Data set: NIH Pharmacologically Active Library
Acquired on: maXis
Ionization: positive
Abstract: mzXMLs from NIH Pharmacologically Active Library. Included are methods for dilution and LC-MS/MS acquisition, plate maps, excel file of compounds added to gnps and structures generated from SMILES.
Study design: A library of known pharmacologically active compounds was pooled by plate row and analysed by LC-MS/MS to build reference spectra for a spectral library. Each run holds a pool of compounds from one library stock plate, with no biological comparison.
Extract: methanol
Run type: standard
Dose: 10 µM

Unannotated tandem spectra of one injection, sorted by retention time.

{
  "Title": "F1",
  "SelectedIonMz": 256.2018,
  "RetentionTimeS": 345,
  "m_z": [128.0519, 128.0650, 147.1133, 156.0848, 157.0904, 166.0831, 171.1033, 172.1076, 174.0537, 256.2041],
  "y": [19, 33, 27, 37, 22, 19, 88, 42, 18, 100]
}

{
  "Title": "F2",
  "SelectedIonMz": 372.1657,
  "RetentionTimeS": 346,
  "m_z": [189.0363, 207.0843, 211.0734, 212.0794, 277.0950, 279.1335, 303.1253, 304.1081, 305.1092, 372.1698],
  "y": [26, 50, 100, 29, 34, 38, 34, 47, 29, 65]
}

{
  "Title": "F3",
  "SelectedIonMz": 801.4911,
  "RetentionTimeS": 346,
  "m_z": [304.3474, 334.0171, 372.1935, 462.7522, 537.3917, 538.3965, 544.6500, 611.1300, 619.0825, 801.4958],
  "y": [20, 18, 19, 20, 100, 40, 20, 20, 18, 70]
}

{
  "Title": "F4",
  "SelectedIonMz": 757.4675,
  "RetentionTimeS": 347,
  "m_z": [155.0629, 181.0952, 195.1103, 300.8608, 387.8643, 388.2799, 407.2011, 537.3814, 537.4095, 757.4689],
  "y": [12, 14, 12, 12, 12, 12, 11, 17, 17, 100]
}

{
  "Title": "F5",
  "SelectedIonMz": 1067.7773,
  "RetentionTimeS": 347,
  "m_z": [174.9792, 239.0875, 313.1783, 314.1793, 323.2435, 435.0993, 553.3848, 554.3950, 555.3740, 840.5579],
  "y": [17, 19, 24, 22, 17, 18, 100, 42, 30, 24]
}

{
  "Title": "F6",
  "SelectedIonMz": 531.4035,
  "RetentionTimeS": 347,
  "m_z": [105.0047, 115.0237, 143.0151, 159.1115, 173.1280, 210.8598, 249.1849, 271.0471, 394.1654, 425.0117],
  "y": [45, 46, 100, 40, 39, 52, 36, 40, 39, 52]
}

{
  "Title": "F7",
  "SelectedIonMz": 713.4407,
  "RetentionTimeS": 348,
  "m_z": [151.0350, 157.1130, 200.1420, 201.9568, 289.2259, 313.2289, 385.2646, 414.0798, 525.6506, 541.9354],
  "y": [100, 76, 67, 85, 65, 71, 74, 71, 83, 77]
}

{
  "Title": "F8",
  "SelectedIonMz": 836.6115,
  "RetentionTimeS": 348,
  "m_z": [216.1820, 318.3226, 424.0798, 489.1044, 537.5144, 538.5219, 551.2057, 587.4651, 629.1812, 646.3330],
  "y": [18, 16, 15, 16, 100, 32, 15, 19, 16, 16]
}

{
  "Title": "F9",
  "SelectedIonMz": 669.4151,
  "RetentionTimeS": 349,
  "m_z": [202.9908, 229.1613, 257.9626, 304.3549, 315.2628, 334.8002, 356.1761, 399.1407, 419.2810, 538.5157],
  "y": [60, 55, 57, 53, 60, 76, 66, 60, 59, 100]
}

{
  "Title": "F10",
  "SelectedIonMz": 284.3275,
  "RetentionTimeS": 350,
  "m_z": [105.8939, 173.0737, 185.1632, 210.1747, 210.8794, 234.1360, 235.2155, 255.0995, 273.1948, 276.8392],
  "y": [49, 100, 52, 43, 45, 59, 56, 43, 60, 60]
}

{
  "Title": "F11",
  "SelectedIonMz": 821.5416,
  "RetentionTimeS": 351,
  "m_z": [304.2971, 305.2954, 372.9970, 414.7794, 464.4328, 510.2934, 537.3932, 538.3983, 539.3937, 540.4022],
  "y": [4, 2, 2, 2, 2, 2, 100, 33, 10, 3]
}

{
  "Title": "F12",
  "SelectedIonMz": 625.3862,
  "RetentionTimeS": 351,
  "m_z": [303.1442, 307.1320, 336.2147, 342.1972, 347.1635, 375.2068, 437.2157, 542.4606, 609.7245, 625.3929],
  "y": [36, 36, 31, 32, 29, 33, 28, 32, 38, 100]
}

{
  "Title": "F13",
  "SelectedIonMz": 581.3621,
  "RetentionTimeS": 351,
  "m_z": [173.1335, 215.0776, 242.9628, 281.1808, 303.1476, 346.6631, 375.2144, 534.4290, 579.3438, 581.3671],
  "y": [7, 7, 7, 7, 8, 8, 8, 8, 12, 100]
}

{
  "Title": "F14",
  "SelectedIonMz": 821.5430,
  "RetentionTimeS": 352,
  "m_z": [304.2994, 305.2937, 349.9946, 442.9520, 516.5433, 537.2032, 537.3904, 538.3950, 539.3911, 540.3900],
  "y": [7, 7, 4, 4, 4, 5, 100, 37, 11, 4]
}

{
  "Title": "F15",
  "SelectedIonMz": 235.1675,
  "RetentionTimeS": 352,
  "m_z": [107.9977, 118.9193, 127.0027, 138.0230, 149.0184, 150.0260, 179.0999, 202.0377, 204.1452, 219.1419],
  "y": [48, 47, 46, 100, 47, 67, 54, 46, 55, 46]
}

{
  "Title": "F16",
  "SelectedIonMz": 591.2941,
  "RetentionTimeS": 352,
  "m_z": [86.1106, 248.1397, 252.9346, 278.2211, 303.0432, 306.1765, 307.1434, 504.4151, 512.4349, 587.9428],
  "y": [22, 24, 22, 28, 27, 22, 100, 27, 23, 27]
}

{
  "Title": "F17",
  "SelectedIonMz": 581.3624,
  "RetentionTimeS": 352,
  "m_z": [179.1158, 196.1988, 225.1759, 238.8905, 242.9592, 264.1382, 314.2145, 392.3064, 578.8616, 581.3611],
  "y": [39, 35, 42, 39, 33, 31, 36, 41, 34, 100]
}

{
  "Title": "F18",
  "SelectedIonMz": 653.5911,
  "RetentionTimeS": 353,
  "m_z": [85.8983, 104.0628, 198.9798, 234.9874, 304.2970, 305.2981, 325.2038, 354.7658, 369.1145, 403.1815],
  "y": [12, 12, 12, 11, 100, 36, 14, 11, 11, 13]
}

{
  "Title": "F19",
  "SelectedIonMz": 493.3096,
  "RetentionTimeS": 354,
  "m_z": [199.9804, 206.0919, 223.0929, 316.9545, 326.2776, 380.0638, 387.1469, 421.1914, 446.1536, 493.3096],
  "y": [13, 14, 14, 14, 13, 15, 13, 17, 14, 100]
}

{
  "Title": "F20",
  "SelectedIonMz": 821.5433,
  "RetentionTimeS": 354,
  "m_z": [463.2442, 518.7935, 524.1568, 537.3971, 538.3947, 538.8909, 539.3942, 585.6859, 621.4711, 802.7674],
  "y": [23, 20, 20, 100, 32, 19, 22, 23, 19, 20]
}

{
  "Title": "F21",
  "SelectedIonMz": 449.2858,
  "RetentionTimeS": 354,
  "m_z": [103.9786, 179.9478, 228.8644, 246.0932, 248.9364, 254.9897, 284.8264, 323.1787, 369.1466, 449.2853],
  "y": [18, 15, 15, 15, 15, 14, 15, 15, 17, 100]
}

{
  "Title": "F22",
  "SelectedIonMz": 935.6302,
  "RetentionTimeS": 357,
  "m_z": [146.9812, 203.0450, 221.0546, 321.1415, 322.1426, 421.2310, 422.2339, 423.2376, 537.3913, 538.3898],
  "y": [7, 3, 5, 16, 3, 100, 23, 4, 3, 2]
}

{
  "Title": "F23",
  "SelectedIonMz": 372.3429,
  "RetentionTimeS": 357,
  "m_z": [68.0930, 97.0992, 100.1143, 142.1602, 143.1611, 162.9733, 198.0569, 202.1798, 304.1342, 370.3574],
  "y": [23, 24, 52, 100, 31, 19, 22, 34, 34, 19]
}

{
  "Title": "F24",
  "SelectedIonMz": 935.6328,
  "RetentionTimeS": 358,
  "m_z": [146.9800, 203.0421, 221.0520, 321.1403, 322.1433, 419.1785, 420.1847, 421.2302, 422.2331, 537.3946],
  "y": [11, 5, 4, 22, 6, 9, 4, 100, 26, 5]
}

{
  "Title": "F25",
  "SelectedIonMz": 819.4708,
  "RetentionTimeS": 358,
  "m_z": [146.9796, 166.1571, 221.0521, 321.1388, 419.1797, 420.1785, 421.2294, 422.2336, 423.2190, 537.3894],
  "y": [13, 6, 7, 18, 8, 6, 100, 14, 7, 9]
}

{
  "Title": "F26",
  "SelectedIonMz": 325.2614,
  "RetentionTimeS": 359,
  "m_z": [96.0177, 125.9975, 131.0830, 143.0902, 159.0737, 173.0964, 173.1346, 220.9664, 223.1339, 225.0930],
  "y": [30, 29, 71, 29, 28, 36, 100, 28, 32, 30]
}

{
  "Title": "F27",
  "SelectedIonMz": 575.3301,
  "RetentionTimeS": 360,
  "m_z": [132.0813, 139.0681, 201.1248, 234.9944, 236.1410, 240.9565, 302.9044, 314.2354, 371.1769, 517.3333],
  "y": [71, 71, 78, 78, 69, 100, 74, 77, 69, 75]
}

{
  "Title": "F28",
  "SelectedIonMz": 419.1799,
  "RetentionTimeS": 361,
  "m_z": [82.0645, 190.1216, 193.0527, 202.9893, 205.1929, 268.1677, 309.0983, 412.9078, 417.2988, 419.1802],
  "y": [22, 25, 21, 26, 23, 24, 23, 27, 25, 100]
}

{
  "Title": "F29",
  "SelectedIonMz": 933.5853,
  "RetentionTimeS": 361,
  "m_z": [59.9187, 405.2031, 417.8039, 418.7728, 419.1794, 420.1865, 421.1881, 423.2078, 537.3934, 619.9935],
  "y": [7, 8, 7, 7, 100, 32, 10, 6, 19, 8]
}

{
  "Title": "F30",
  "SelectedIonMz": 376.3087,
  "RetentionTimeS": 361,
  "m_z": [55.0161, 102.0927, 110.0969, 123.1209, 186.1330, 198.0598, 302.9633, 311.2916, 312.3032, 368.3525],
  "y": [20, 43, 23, 21, 21, 24, 23, 29, 31, 100]
}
